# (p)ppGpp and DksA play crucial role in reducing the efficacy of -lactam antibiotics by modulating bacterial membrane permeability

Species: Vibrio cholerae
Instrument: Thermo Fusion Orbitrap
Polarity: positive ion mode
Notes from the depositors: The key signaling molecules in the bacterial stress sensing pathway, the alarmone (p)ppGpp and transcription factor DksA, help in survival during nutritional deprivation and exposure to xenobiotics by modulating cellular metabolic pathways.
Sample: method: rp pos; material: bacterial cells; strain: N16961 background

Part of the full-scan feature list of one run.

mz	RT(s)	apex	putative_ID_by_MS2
149.0026	361	1.7e5
162.9914	361	6.3e4
185.0808	363	1.1e5	C9H13O4+
786.1645	363	9.0e4
207.0628	364	7.2e4	C9H12NaO4+
346.1973	366	2.4e5
316.2232	366	1.1e5	C15H30N3O4+
162.9914	371	5.4e4
162.9914	379	5.5e4
447.2093	382	6.1e4
344.2281	395	5.9e4	C14H34NO8+
457.1120	396	1.8e5	C17H22N4O9P+
414.8970	402	1.3e5
245.1861	407	5.4e5
392.2180	410	8.6e4
445.2445	416	5.3e4
359.2289	419	8.3e4	C16H31N4O5+
388.2542	419	5.6e4
238.0993	421	5.2e4
245.1860	423	5.4e4
162.9914	425	6.0e4
332.2181	430	1.0e5
443.7660	432	3.5e5
360.2130	432	3.1e5	C16H30N3O6+
432.2806	435	5.6e4
162.9914	437	5.6e4
374.2286	439	5.2e4
87.0806	444	1.3e5	C5H11O+
330.2388	446	7.2e4
239.0890	448	2.1e5
714.8575	448	1.1e5
217.1071	448	1.1e5
476.3066	450	6.0e4
162.9914	451	5.3e4
241.0683	453	1.6e5
236.1129	453	6.4e4
520.3329	458	5.6e4	C22H50NO12+
182.1903	460	7.3e4
111.1169	462	9.6e4	C8H15+
662.9135	465	6.5e4
360.2130	465	5.0e4
111.0806	469	1.9e5	C7H11O+
199.0941	471	1.9e5
175.0358	474	5.8e4	C6H11N2S2+
162.9914	483	5.2e4
487.2188	485	7.7e5	C24H31N4O7+
321.1309	487	2.9e5
299.1490	487	7.4e4
218.2116	489	1.1e6
142.1227	492	7.1e4
185.1149	496	1.1e6
163.1330	496	5.5e5
304.2483	496	1.4e5	C16H34NO4+
103.0755	496	9.0e4
107.0704	496	8.5e4
89.0598	496	5.1e4
223.1304	497	8.9e4
211.0941	501	1.2e5
197.0785	506	1.3e5
217.0471	506	1.0e5
163.0390	506	5.7e4
306.2640	508	8.2e4
163.0754	510	8.1e4
185.0574	510	5.9e4
83.0857	512	6.3e4
301.1687	513	5.2e4
139.0754	521	5.4e4
213.1098	522	9.9e6
191.1279	522	4.2e6	C9H19O4+
73.0286	522	8.3e5
208.1544	522	7.8e5	C9H22NO4+
423.2354	522	4.1e5
116.9861	522	4.0e5
139.1119	522	3.5e5	Isophorone, C9H14O [M+H]+
135.0653	522	2.4e5
275.0802	522	2.3e5
229.0837	522	1.4e5
291.0526	522	1.4e5
118.9791	522	9.6e4
145.1224	522	5.3e4
211.1330	524	2.4e6	C12H19O3+
233.1150	524	1.4e6	C12H18NaO3+
132.9584	524	3.2e5
271.0941	526	2.0e5
249.1123	526	1.3e5	C14H17O4+
266.1387	526	8.2e4	C14H20NO4+
203.1067	526	6.3e4
257.1359	528	1.6e5
150.9689	528	1.2e5
252.1806	528	7.0e4
235.1540	528	6.6e4
261.1097	529	6.1e4
179.1066	531	5.7e4
117.0911	533	1.4e5
237.1096	533	1.1e5
219.0991	533	6.4e4
246.2429	535	3.1e6	C14H32NO2+
211.1693	535	7.9e4
290.2690	536	4.2e5
227.1254	536	1.7e5
233.1512	536	1.6e5
304.2483	536	1.0e5	C16H34NO4+
205.1434	536	6.0e4
114.0915	538	5.2e5	C6H12NO+
193.1587	538	1.9e5
164.9845	538	1.4e5
431.1889	538	7.7e4
306.2639	538	7.1e4
275.0890	542	7.2e4
167.1067	542	5.8e4
239.1618	543	1.4e5
298.2433	543	6.4e4
239.1983	547	8.0e5
193.1587	547	2.7e5
233.1512	547	1.9e5	C13H22NaO2+
351.2490	547	1.1e5
306.2639	547	7.4e4
301.1410	547	5.1e4
245.0786	549	9.6e5
297.2400	549	3.4e5	C16H34NaO3+
223.0965	549	3.3e5
177.0547	549	3.1e5
283.2244	549	1.9e5	C15H32NaO3+
149.0234	549	1.1e5
97.1013	549	7.4e4
213.1461	551	1.4e5
268.1544	552	6.9e5
273.1098	552	4.9e5
191.1067	552	1.1e5
244.1908	552	1.0e5	C13H26NO3+
283.1541	552	8.5e4
213.0887	552	6.9e4
228.1959	554	1.3e6	C13H26NO2+
282.2040	554	7.8e5
250.1777	554	2.5e5
301.1047	554	1.3e5
219.1355	554	6.5e4
195.1016	554	6.1e4
197.1536	554	5.7e4
255.1592	556	9.9e5	C14H23O4+
277.1411	556	9.0e5	C14H22NaO4+
162.0762	556	4.9e5	C6H12NO4+
272.1857	556	4.4e5	C14H26NO4+
116.9860	556	3.6e5
158.1541	558	1.1e6	C9H20NO+
180.1359	558	2.5e5
247.1304	558	2.0e5
195.1380	558	1.2e5
193.1200	558	1.1e5
171.1380	558	1.1e5
179.1431	558	6.8e4
253.0835	558	6.3e4
409.1623	559	9.7e5
404.2069	559	9.3e5	C22H30NO6+
387.1803	559	5.3e5	C22H27O6+
223.1330	559	5.9e4
217.1199	559	5.6e4
321.1309	561	7.7e4
274.2742	563	3.6e7
318.3004	563	3.8e6
296.2560	563	3.3e5
235.1693	563	1.4e5
223.1693	563	8.8e4
179.1066	563	8.0e4
267.1592	563	5.3e4
649.5262	565	1.7e6
272.2585	565	3.3e5	C16H34NO2+
244.2635	565	9.0e4
376.2597	566	2.9e7	C21H34N3O3+
398.2416	566	1.4e7
393.2862	566	1.2e7
290.2691	566	2.9e6	C16H36NO3+
537.3282	566	5.1e5
421.3172	566	4.1e5
449.3486	566	3.6e5
455.3017	566	1.5e5
225.1486	566	6.8e4
230.2479	568	2.1e6
225.1961	568	6.1e4
241.1411	570	1.1e6	C11H22NaO4+
437.1935	570	7.6e5
415.2115	570	6.5e5
432.2381	570	4.6e5
251.1278	570	4.4e5	C14H19O4+
219.1591	570	3.8e5	C11H23O4+
257.1147	570	5.5e4
235.1330	570	5.0e4
311.1853	572	4.9e5
273.1097	572	3.4e5	C14H18NaO4+
333.1672	572	3.2e5
583.2551	572	2.0e5
277.1799	572	1.7e5	C17H25O3+
449.1489	572	1.7e5
415.3167	572	1.0e5
452.2772	572	7.3e4
317.1723	573	3.5e5
217.1223	573	9.9e4
175.1117	573	7.2e4
298.2433	573	6.1e4
321.1308	573	5.0e4
425.1571	573	5.0e4
288.2897	575	3.5e5
295.1904	575	2.8e5	C17H27O4+
451.3394	575	1.1e5
201.1250	575	8.7e4
286.3104	575	8.1e4
136.0733	575	6.2e4
429.3575	575	5.4e4
304.3000	577	5.1e6	C21H38N [M]+
271.1305	577	7.1e4
170.0964	577	6.4e4
201.1274	577	5.8e4
244.2635	579	7.3e4
432.2383	581	5.4e6
437.1937	581	4.9e6
415.2118	581	4.2e6
576.2803	581	6.6e5
149.0962	581	6.5e5
249.1850	581	3.4e5	C16H25O2+
494.2537	581	2.9e5	C29H36NO6+
460.2694	581	2.9e5	C26H38NO6+
453.1674	581	1.7e5
181.1587	581	1.4e5
502.2799	581	1.4e5
548.2854	581	7.0e4
203.1407	581	5.4e4
195.1016	582	1.7e5
293.1748	584	2.5e5	C17H25O4+
239.1617	584	2.3e5
315.1566	584	1.8e5
233.1537	584	1.7e5	C15H21O2+
412.3210	584	1.3e5
273.1098	584	7.2e4
328.3209	584	5.0e4
302.3055	586	3.6e7
346.3317	586	2.9e6
324.2872	586	2.6e5
228.1958	586	8.1e4
369.3112	588	5.1e5	C21H41N2O3+
256.2999	588	4.1e5	C17H38N+
300.2898	588	2.4e5
272.2947	588	9.6e4
760.4863	588	5.5e4
258.2792	589	6.4e6
716.5226	589	3.8e6	PE 34:2, C39H74NO8P [M+H]+
738.5045	589	4.0e5	C39H74NO8P [M+Na]+
179.1431	589	3.0e5	C12H19O+
392.2544	589	2.5e5	C21H34N3O4+
318.3002	589	1.2e5
101.0033	589	7.5e4
286.2741	589	6.2e4
765.4656	589	5.8e4
454.2928	589	5.3e4
343.2957	591	2.4e6	Lauramidopropyl betaine, C19H38N2O3 [M+H]+
846.4421	591	3.7e5
851.3975	591	3.3e5
377.7384	591	1.2e5
460.2694	593	9.3e4
214.2529	593	8.4e4
452.2772	593	8.0e4
243.1355	593	7.4e4
215.1254	593	6.7e4
199.1693	595	5.4e5	C12H23O2+
221.1513	595	4.3e5
261.1461	595	2.2e5	C14H22NaO3+
181.1587	595	1.7e5
385.7245	595	5.9e4
369.7498	595	5.7e4
332.3313	596	2.8e6	C23H42N [M]+
316.3211	596	7.5e5	C19H42NO2+
203.1431	596	5.4e5	C14H19O+
225.1250	596	1.6e5	C14H18NaO+
287.2006	596	8.5e4
325.2713	596	5.1e4
193.1587	598	4.7e5	C13H21O+
251.1642	598	2.3e5	C15H23O3+
706.5017	598	2.3e5	C37H73NO9P+
301.1773	598	2.0e5
215.1407	598	1.6e5
413.3237	600	1.9e5
369.2976	600	1.7e5
540.4471	600	1.3e5
545.4026	600	1.1e5
584.4733	600	1.0e5
391.3419	600	9.3e4
408.3686	600	9.0e4
272.2948	600	7.9e4
589.4288	600	7.4e4
347.3156	600	6.7e4
364.3422	600	6.6e4
628.4993	600	6.5e4
299.1616	600	6.5e4
719.5426	600	6.4e4
678.5071	600	5.8e4
523.4202	600	5.0e4
633.4547	600	5.0e4
326.3783	602	1.0e6	C22H48N [M]+
743.4834	602	4.2e5	C38H73O10P [M+Na]+
277.1799	602	4.0e5	C17H25O3+
457.3498	602	2.1e5
501.3763	602	1.6e5
79.0214	602	1.6e5
236.1727	602	1.4e5
496.4207	602	1.4e5
452.3948	602	1.2e5
442.2564	602	1.1e5
479.3943	602	7.7e4
435.3683	602	7.0e4
291.1956	602	6.2e4
695.4859	602	5.7e4
398.2302	602	5.6e4
221.1173	602	5.3e4
257.1513	602	5.1e4
354.3369	603	1.4e5
717.4681	603	9.7e4
194.1621	603	8.6e4
454.2929	603	6.1e4
378.2402	603	5.3e4
330.3368	605	6.2e7
374.3631	605	6.0e6
721.5015	605	3.6e5	C38H73O10P [M+H]+
352.3187	605	3.5e5
424.2460	605	3.3e5	LPE 14:1, C19H38NO7P [M+H]+
132.9583	605	2.2e5
719.4859	605	2.1e5
249.1851	605	1.8e5	C16H25O2+
418.3893	605	1.0e5
219.1744	605	6.0e4
163.1118	605	5.7e4
298.3105	607	3.6e5	C19H40NO+
712.4888	607	3.1e5
547.4721	607	3.0e5	C35H64O5 [M+H-H2O]+
328.3214	607	1.9e5	C20H42NO2+
300.3262	607	1.9e5
523.4722	607	1.4e5	C33H63O4+
337.2351	607	9.1e4
316.3091	607	6.9e4
342.3731	607	5.8e4
237.1851	607	5.1e4
286.3106	609	5.1e6
200.2009	609	6.5e5
741.4678	609	1.9e5	C38H71O10P [M+Na]+
284.3313	609	1.5e5
269.2114	609	6.6e4
281.1723	609	5.5e4
311.1264	611	1.7e5
468.2721	611	1.1e5
191.1431	611	6.7e4
270.3155	611	6.4e4
337.1357	611	6.3e4
356.3525	612	6.2e6
304.2999	612	4.5e5	C21H38N+
400.3786	612	4.1e5	C24H50NO3+
242.2842	612	3.9e5	C16H36N+
738.5278	612	2.9e5	PG 32:1, C38H73O10P [M+NH4]+
267.1720	612	2.2e5
736.5124	612	1.5e5
256.2999	612	6.5e4
217.1588	612	5.1e4
300.2898	612	5.0e4
279.1592	614	2.1e6
301.1411	614	1.9e6
149.0234	614	3.0e5
205.0859	614	2.0e5	C12H13O3+
388.3422	614	1.5e5
718.5384	614	1.1e5
163.0390	614	5.8e4
324.2170	614	5.7e4
207.1744	614	5.0e4
344.3161	616	4.0e6
575.5034	616	5.3e5
744.5536	616	4.7e5
312.3261	616	4.5e5	C20H42NO+
747.5169	616	3.7e5	C40H76O10P+
769.4991	616	3.5e5	C40H75O10P [M+Na]+
692.5129	616	3.0e5
764.5436	616	2.9e5	PG 34:2, C40H75O10P [M+NH4]+
364.7307	616	1.5e5
74.0966	616	1.4e5
321.1496	616	1.0e5
307.2269	616	6.8e4
372.7168	616	5.5e4
372.2745	616	5.1e4
371.3269	618	6.9e5	Myristamidopropyl betaine, C21H43N2O3 [M]+
272.2220	618	1.6e5
271.2268	618	8.3e4
293.2085	618	8.2e4
343.1315	618	7.5e4
270.2792	619	1.4e5	C17H36NO+
356.7419	619	6.5e4
271.1694	621	1.9e5	C18H23O2+
426.2617	623	2.5e6
448.2436	623	1.3e5
285.2425	623	1.3e5
704.4859	623	5.4e4
690.5071	625	5.5e6
402.3944	625	2.3e6
358.3682	626	2.1e7	C22H48NO2+
386.3265	626	1.3e5
221.1900	626	8.9e4
